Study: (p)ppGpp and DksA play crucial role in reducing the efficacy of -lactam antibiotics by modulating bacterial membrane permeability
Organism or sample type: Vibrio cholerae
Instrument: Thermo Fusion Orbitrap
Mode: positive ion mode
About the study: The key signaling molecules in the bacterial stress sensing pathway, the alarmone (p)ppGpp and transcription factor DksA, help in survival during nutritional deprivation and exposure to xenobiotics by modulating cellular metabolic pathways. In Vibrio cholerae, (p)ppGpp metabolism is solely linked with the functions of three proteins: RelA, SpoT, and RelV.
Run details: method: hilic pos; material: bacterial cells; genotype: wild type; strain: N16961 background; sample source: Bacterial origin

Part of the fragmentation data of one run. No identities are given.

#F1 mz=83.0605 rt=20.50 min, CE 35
m/z:52.438 rel:21
m/z:74.461 rel:20
m/z:76.596 rel:20
m/z:83.061 rel:100

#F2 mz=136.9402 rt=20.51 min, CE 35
m/z:63.016 rel:32
m/z:81.070 rel:100
m/z:95.086 rel:50
m/z:110.916 rel:34

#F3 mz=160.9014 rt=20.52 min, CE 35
m/z:52.962 rel:38
m/z:108.134 rel:37
m/z:160.902 rel:100

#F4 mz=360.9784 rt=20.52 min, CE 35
m/z:88.022 rel:57
m/z:94.930 rel:33
m/z:112.896 rel:100
m/z:116.053 rel:94
m/z:135.840 rel:9
m/z:144.109 rel:12
m/z:176.876 rel:15
m/z:210.891 rel:10
m/z:228.095 rel:10
m/z:231.972 rel:24
m/z:242.795 rel:12
m/z:244.231 rel:11
m/z:327.210 rel:13
m/z:360.978 rel:64

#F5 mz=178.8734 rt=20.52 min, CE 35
m/z:50.942 rel:34
m/z:88.022 rel:60
m/z:91.055 rel:100
m/z:104.140 rel:37
m/z:178.874 rel:48

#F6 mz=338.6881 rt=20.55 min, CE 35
m/z:53.930 rel:9
m/z:72.051 rel:11
m/z:112.896 rel:100
m/z:114.894 rel:89
m/z:176.876 rel:38
m/z:226.225 rel:8
m/z:232.106 rel:9
m/z:252.088 rel:10

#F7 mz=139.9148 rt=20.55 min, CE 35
m/z:50.368 rel:48
m/z:50.522 rel:43
m/z:62.183 rel:51
m/z:69.034 rel:100
m/z:70.635 rel:47
m/z:93.450 rel:44
m/z:103.162 rel:47
m/z:125.892 rel:51

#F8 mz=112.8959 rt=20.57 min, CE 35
m/z:58.065 rel:13
m/z:112.896 rel:100

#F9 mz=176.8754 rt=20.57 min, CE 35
m/z:59.049 rel:13
m/z:60.047 rel:11
m/z:66.427 rel:10
m/z:93.312 rel:11
m/z:117.586 rel:10
m/z:165.277 rel:11
m/z:165.691 rel:9
m/z:176.876 rel:100

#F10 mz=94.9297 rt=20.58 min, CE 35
m/z:53.998 rel:100
m/z:94.930 rel:93

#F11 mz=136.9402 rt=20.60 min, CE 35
m/z:81.070 rel:100
m/z:95.086 rel:35
m/z:115.849 rel:37

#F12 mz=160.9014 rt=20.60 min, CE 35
m/z:50.891 rel:43
m/z:52.966 rel:42
m/z:57.475 rel:41
m/z:57.494 rel:47
m/z:62.753 rel:54
m/z:66.646 rel:46
m/z:160.902 rel:100
